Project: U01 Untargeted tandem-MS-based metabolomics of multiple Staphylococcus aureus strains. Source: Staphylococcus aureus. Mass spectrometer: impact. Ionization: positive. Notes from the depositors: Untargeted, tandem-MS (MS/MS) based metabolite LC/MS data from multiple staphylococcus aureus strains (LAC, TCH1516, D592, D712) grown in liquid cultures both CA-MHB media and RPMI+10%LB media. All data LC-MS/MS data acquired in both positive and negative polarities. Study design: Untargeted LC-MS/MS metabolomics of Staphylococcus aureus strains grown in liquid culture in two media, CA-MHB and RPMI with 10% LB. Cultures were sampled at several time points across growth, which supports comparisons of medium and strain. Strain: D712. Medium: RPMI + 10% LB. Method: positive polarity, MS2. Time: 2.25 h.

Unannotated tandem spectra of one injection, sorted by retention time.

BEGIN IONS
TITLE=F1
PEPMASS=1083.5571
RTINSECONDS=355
116.069 6
147.112 5
215.136 7
251.162 5
268.151 5
284.161 8
312.171 7
338.228 9
344.182 8
360.173 7
365.216 12
383.221 6
384.233 6
447.223 5
475.227 11
577.294 10
577.340 6
581.342 5
609.327 10
706.400 6
719.360 11
743.383 5
762.396 6
788.346 5
797.294 5
817.389 5
839.450 7
926.502 5
1003.770 5
1017.460 6
1026.518 5
1055.570 6
1056.535 7
1058.585 7
1065.559 7
1083.546 100
END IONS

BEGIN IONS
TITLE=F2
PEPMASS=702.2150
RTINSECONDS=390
147.063 5
149.045 5
167.053 9
207.030 4
223.063 60
224.063 9
225.042 16
226.043 4
266.998 10
267.994 5
281.053 14
282.048 7
283.051 3
285.012 20
286.007 6
297.081 17
299.060 39
300.062 12
301.063 4
303.010 6
341.019 24
342.020 8
343.009 4
355.071 100
356.073 33
357.069 28
359.027 43
360.031 9
361.035 7
371.103 34
372.106 8
373.077 7
429.090 21
430.093 15
431.088 5
445.130 7
END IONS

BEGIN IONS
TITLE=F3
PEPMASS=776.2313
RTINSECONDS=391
149.043 4
167.052 11
195.002 4
223.062 34
224.064 8
225.042 19
266.995 9
281.048 15
282.050 6
285.005 21
286.004 6
297.087 8
299.063 49
300.064 14
301.062 7
341.016 14
342.016 5
355.019 6
355.068 100
356.068 24
357.064 19
359.027 36
360.029 10
361.027 6
371.100 38
372.103 10
373.090 11
375.075 5
415.042 8
416.042 5
429.088 26
430.090 6
431.091 6
445.122 11
447.112 5
503.116 5
END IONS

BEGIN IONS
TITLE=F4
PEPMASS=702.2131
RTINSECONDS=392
149.042 7
167.053 8
207.030 6
223.062 46
224.063 5
225.041 20
226.043 4
227.035 3
266.998 13
267.996 4
281.052 16
282.054 6
285.008 30
286.007 4
287.005 5
297.082 9
299.061 48
300.061 8
301.057 7
303.017 4
341.017 20
342.020 6
343.015 6
355.069 100
356.071 29
357.068 17
359.026 40
360.030 10
361.026 7
371.100 25
372.100 5
373.090 5
429.086 21
430.092 7
431.084 3
445.115 7
END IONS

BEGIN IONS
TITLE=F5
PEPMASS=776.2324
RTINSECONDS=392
147.068 3
167.053 11
223.063 44
224.061 4
225.041 9
267.001 13
267.995 3
281.048 16
282.052 5
285.010 18
286.005 4
297.078 10
298.082 4
299.060 44
300.061 10
301.058 6
341.019 14
355.069 100
356.069 33
357.070 13
359.026 31
360.026 14
361.027 4
371.097 26
372.095 10
373.085 10
415.031 4
429.089 20
430.083 14
431.090 5
445.117 11
446.114 4
503.107 5
END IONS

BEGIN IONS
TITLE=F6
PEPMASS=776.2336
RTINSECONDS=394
147.064 3
149.042 7
167.052 6
207.034 5
223.062 36
224.067 7
225.040 13
266.995 9
281.050 20
282.049 3
283.049 3
285.009 16
286.006 12
287.004 4
297.084 15
299.060 54
300.064 14
301.052 6
341.015 16
342.020 7
355.069 100
356.068 33
357.064 18
358.066 5
359.026 35
360.026 6
361.036 5
371.100 32
372.097 14
373.091 9
415.036 7
429.087 29
430.089 13
431.086 6
445.118 7
503.105 6
END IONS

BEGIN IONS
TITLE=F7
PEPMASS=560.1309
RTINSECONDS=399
123.117 43
224.062 47
225.052 90
226.056 35
268.002 39
268.985 35
271.997 38
283.037 38
284.029 49
285.002 34
288.022 37
288.136 38
299.057 56
301.060 58
302.055 39
357.074 68
358.061 67
359.067 68
360.045 43
560.127 100
END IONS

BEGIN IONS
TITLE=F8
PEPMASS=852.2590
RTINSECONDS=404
222.086 8
223.064 17
224.062 7
225.035 7
225.056 8
267.001 7
281.047 11
282.057 6
285.008 16
286.009 6
297.080 9
299.059 25
300.080 5
301.062 9
321.957 5
341.013 21
343.012 6
355.068 100
356.067 31
357.065 29
358.068 6
359.028 20
360.026 6
361.031 7
371.097 22
372.104 8
373.095 10
415.031 7
416.032 6
429.093 22
430.093 10
431.083 16
445.135 5
446.115 5
504.102 5
551.492 6
END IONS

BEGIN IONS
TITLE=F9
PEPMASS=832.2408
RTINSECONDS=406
147.064 6
167.057 19
168.051 5
189.114 5
207.034 6
221.084 16
223.063 5
225.035 14
226.046 10
239.095 20
240.089 7
241.095 6
281.048 32
285.014 7
299.061 57
299.106 6
300.063 16
301.062 9
326.969 7
341.017 10
342.018 6
344.970 5
345.973 8
355.069 100
356.068 35
356.117 6
357.070 14
359.030 15
415.036 12
416.032 15
429.089 12
430.088 7
503.117 5
539.324 5
577.108 5
578.131 6
END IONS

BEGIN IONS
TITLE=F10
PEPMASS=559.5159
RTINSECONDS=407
118.122 5
185.061 5
204.108 5
287.000 7
299.067 5
301.054 6
302.245 6
355.069 11
357.063 7
358.062 6
507.351 5
520.401 6
559.521 100
END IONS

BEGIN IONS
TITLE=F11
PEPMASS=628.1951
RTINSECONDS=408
149.044 3
167.054 6
207.032 6
223.062 52
224.063 8
225.042 32
226.044 4
266.997 19
267.999 4
268.985 3
281.050 19
282.052 4
285.008 36
286.011 8
287.008 4
297.080 7
299.061 44
300.061 12
301.057 6
341.017 11
342.018 5
343.011 3
355.067 100
356.070 32
357.066 17
359.028 19
360.027 8
371.098 19
372.099 6
373.084 6
429.085 9
430.089 3
431.087 3
END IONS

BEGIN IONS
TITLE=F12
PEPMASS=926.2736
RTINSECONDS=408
149.042 11
167.052 7
223.063 20
224.066 8
225.040 10
239.095 7
266.997 9
268.972 4
281.048 14
285.008 14
286.008 5
297.085 9
299.058 31
300.056 8
341.018 28
342.015 6
343.019 5
355.068 100
356.071 46
357.067 31
358.068 10
359.027 32
361.024 11
362.034 4
371.097 47
372.102 12
373.104 10
374.092 6
415.041 7
429.086 44
430.087 10
431.088 10
432.085 5
445.120 16
446.115 6
447.120 7
END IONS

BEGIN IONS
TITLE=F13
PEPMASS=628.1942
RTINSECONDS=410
149.045 6
167.055 10
207.031 7
223.063 57
224.064 10
225.044 40
226.042 6
227.042 6
266.999 19
268.002 5
268.976 5
281.050 21
282.051 7
283.043 4
285.008 42
286.012 13
287.013 5
297.081 4
299.062 53
300.061 13
301.059 6
303.016 4
341.016 15
355.070 100
356.069 35
357.069 16
358.063 5
359.030 21
360.029 7
361.024 7
371.100 21
372.100 11
373.083 8
429.092 7
445.120 3
END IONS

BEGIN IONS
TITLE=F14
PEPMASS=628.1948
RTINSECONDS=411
149.045 8
167.053 11
207.035 11
223.062 61
224.066 5
225.042 50
226.042 8
227.021 6
266.993 26
268.002 5
281.050 19
282.054 10
282.283 4
283.049 6
285.009 48
286.007 8
287.013 6
297.085 10
299.064 58
300.061 19
301.055 9
303.021 8
339.077 4
341.009 7
342.020 11
355.069 100
356.071 39
357.067 22
359.027 29
360.033 12
361.024 10
371.101 20
372.095 7
429.086 12
439.374 5
445.110 5
END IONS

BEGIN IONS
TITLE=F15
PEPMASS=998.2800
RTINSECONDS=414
149.042 8
223.065 12
224.050 6
224.071 5
225.045 8
239.100 9
281.048 19
285.009 11
297.085 11
299.062 33
300.055 9
301.068 5
303.030 5
326.952 6
341.014 14
355.068 100
356.073 14
357.066 21
359.026 20
360.034 27
371.097 50
372.106 17
373.084 21
385.007 6
429.042 6
429.096 25
430.091 23
431.080 9
445.117 12
447.100 5
503.109 10
505.110 7
559.519 5
579.857 5
653.732 5
748.982 6
END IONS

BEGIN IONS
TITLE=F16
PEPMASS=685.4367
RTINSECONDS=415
167.060 9
176.058 7
184.884 10
207.043 6
208.023 6
230.112 9
239.094 18
243.841 8
281.049 13
299.058 7
344.922 7
355.027 6
355.063 20
356.058 11
359.022 13
360.107 7
429.094 12
430.088 12
431.082 8
465.353 6
478.066 6
559.520 8
608.399 6
649.104 7
685.435 100
END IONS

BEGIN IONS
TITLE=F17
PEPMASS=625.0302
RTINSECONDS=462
475.996 3
477.990 5
540.006 11
541.009 3
558.017 4
622.029 100
623.032 31
END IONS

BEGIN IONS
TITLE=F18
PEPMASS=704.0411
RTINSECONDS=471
175.033 6
186.076 8
249.924 4
312.976 4
357.967 4
366.915 4
408.808 5
442.429 8
472.948 4
488.668 6
514.963 4
576.005 4
602.015 6
622.037 8
644.009 100
645.009 15
646.007 5
END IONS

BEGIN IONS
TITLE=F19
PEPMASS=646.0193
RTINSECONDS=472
380.110 6
411.960 7
452.947 6
622.034 6
640.727 7
644.008 100
END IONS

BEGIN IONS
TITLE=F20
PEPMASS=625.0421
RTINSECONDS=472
393.970 4
475.995 3
477.988 5
540.006 14
541.010 3
558.021 5
622.029 100
623.033 32
END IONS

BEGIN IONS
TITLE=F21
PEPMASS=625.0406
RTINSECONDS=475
393.970 3
477.991 5
540.008 14
558.019 4
622.030 100
623.033 31
END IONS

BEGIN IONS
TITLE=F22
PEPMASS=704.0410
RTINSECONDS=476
200.937 5
237.033 4
346.873 6
385.914 4
572.279 6
602.115 4
643.941 10
644.009 100
645.010 15
648.701 4
END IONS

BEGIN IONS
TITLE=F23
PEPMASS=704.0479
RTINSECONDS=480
258.824 7
284.945 5
294.123 9
394.999 6
414.887 6
422.969 6
427.871 6
449.905 5
473.967 6
529.184 6
613.836 7
644.012 100
645.016 17
646.021 8
END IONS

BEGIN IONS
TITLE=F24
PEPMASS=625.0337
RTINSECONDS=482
477.986 5
540.007 12
558.018 5
622.029 100
623.033 30
END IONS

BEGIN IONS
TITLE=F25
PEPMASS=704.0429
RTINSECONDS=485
195.035 5
304.855 5
412.958 5
424.852 4
425.999 5
446.025 7
525.106 6
538.852 4
542.003 5
599.946 5
601.970 4
602.017 13
603.022 6
622.037 5
644.014 100
645.020 30
645.929 4
646.020 6
END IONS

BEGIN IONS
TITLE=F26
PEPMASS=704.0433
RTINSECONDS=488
267.962 6
291.024 7
415.854 5
416.898 6
423.898 5
430.934 5
491.920 5
551.935 5
602.025 6
641.962 4
644.012 100
645.015 13
END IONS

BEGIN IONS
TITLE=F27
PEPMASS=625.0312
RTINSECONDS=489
477.989 5
540.005 12
558.015 4
622.028 100
623.032 32
END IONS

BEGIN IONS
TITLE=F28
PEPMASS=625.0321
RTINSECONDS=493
393.969 3
477.988 5
540.006 11
558.015 3
622.029 100
623.031 31
END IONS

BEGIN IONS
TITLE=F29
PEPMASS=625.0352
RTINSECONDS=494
477.993 4
540.007 14
558.016 4
622.029 100
623.033 30
END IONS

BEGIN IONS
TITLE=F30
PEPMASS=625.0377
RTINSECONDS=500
477.990 5
540.006 13
558.017 3
622.030 100
623.034 34
END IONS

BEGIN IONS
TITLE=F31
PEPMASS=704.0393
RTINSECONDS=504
302.091 5
307.013 5
308.961 5
356.888 4
368.967 4
453.003 4
506.764 5
602.016 8
622.023 10
627.964 4
644.014 100
644.162 6
644.966 4
645.012 10
665.972 4
685.993 5
694.695 5
END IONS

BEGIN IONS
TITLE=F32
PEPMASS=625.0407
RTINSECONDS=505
393.972 3
477.990 5
540.005 13
541.008 3
558.014 4
622.028 100
623.031 32
END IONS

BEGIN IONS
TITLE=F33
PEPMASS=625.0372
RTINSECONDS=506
455.988 3
477.990 6
540.006 12
541.008 3
558.015 5
622.029 100
623.031 30
END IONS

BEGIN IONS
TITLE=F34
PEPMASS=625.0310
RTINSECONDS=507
393.971 3
475.991 4
477.987 5
540.006 12
541.012 3
558.016 4
622.029 100
623.032 29
END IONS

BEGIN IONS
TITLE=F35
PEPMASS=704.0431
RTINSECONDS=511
264.945 5
273.046 5
313.979 4
323.016 4
328.038 5
357.905 4
451.055 5
453.103 4
566.840 4
601.944 4
602.009 6
644.014 100
645.018 10
685.970 5
END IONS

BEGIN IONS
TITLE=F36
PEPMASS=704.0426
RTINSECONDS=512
266.958 6
317.977 5
365.999 6
417.956 5
451.135 7
551.008 5
602.026 7
644.013 100
645.012 16
645.041 19
END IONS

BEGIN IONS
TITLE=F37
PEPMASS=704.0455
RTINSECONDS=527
202.026 4
284.006 4
351.958 4
370.954 5
375.992 5
394.916 4
473.056 4
510.885 4
517.491 4
644.014 100
645.032 10
END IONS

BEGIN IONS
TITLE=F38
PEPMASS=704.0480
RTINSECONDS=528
86.093 4
363.094 4
408.979 4
410.860 4
432.823 5
497.860 5
502.841 4
519.984 4
644.014 100
645.012 20
645.073 5
END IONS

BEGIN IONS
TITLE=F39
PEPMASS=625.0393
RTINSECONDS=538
393.973 4
475.996 3
477.991 6
540.007 13
541.008 3
558.022 4
622.029 100
623.030 30
END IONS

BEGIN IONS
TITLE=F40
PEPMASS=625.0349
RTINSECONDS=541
393.969 3
477.990 6
540.007 12
541.009 3
558.018 4
622.031 100
623.034 31
END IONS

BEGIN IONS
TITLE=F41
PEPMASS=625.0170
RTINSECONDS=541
477.976 4
539.992 12
558.002 4
622.012 100
623.015 31
END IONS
